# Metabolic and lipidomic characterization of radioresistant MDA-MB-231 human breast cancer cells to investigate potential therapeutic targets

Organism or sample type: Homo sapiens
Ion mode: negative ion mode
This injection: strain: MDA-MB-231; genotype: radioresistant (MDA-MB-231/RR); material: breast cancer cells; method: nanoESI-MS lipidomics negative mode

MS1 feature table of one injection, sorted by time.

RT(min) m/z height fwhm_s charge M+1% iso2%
1.68 776.5 2.9e3 1 - - -
1.68 628.2 2.7e3 3 - - -
1.68 774.6 3.9e3 5 - - -
1.68 631.3 3.8e3 2 - - -
1.68 1040.6 3.7e3 5 - - -
1.68 591.4 3.5e3 6 - - -
1.68 596.9 3.4e3 5 - - -
1.68 844.7 3.0e3 2 - - -
1.68 805.0 2.7e3 3 - - -
1.68 785.0 5.0e3 4 - - -
1.68 1065.5 3.9e3 4 - - -
1.68 594.9 3.9e3 1 - - -
1.68 581.0 3.9e3 9 - - -
1.68 534.3 3.7e3 3 - - -
1.68 810.5 3.4e3 14 1 67 -
1.68 819.6 3.3e3 1 - - -
1.68 766.4 2.8e3 2 - - -
1.68 1028.8 2.7e3 2 - - -
1.69 608.2 5.9e3 3 - - -
1.69 835.6 4.3e3 4 - - -
1.69 1068.9 3.4e3 7 - - -
1.69 720.7 3.2e3 2 - - -
1.69 863.9 4.4e3 2 - - -
1.69 615.3 2.8e3 1 - - -
1.69 745.7 2.7e3 2 - - -
1.69 747.6 6.9e3 6 - - -
1.69 534.7 6.6e3 2 - - -
1.69 509.1 6.5e3 6 - - -
1.69 551.0 3.6e3 3 - - -
1.69 633.2 4.1e3 10 - - -
1.69 534.1 3.5e3 5 - - -
1.70 889.6 2.7e3 2 - - -
1.70 576.0 3.8e3 11 - - -
1.70 606.1 3.8e3 4 - - -
1.70 582.9 6.6e3 1 - - -
1.70 606.7 6.2e3 6 - - -
1.70 635.0 3.1e3 3 - - -
1.70 561.8 6.3e3 2 - - -
1.70 510.7 3.7e3 4 - - -
1.71 511.1 4.6e3 14 - - -
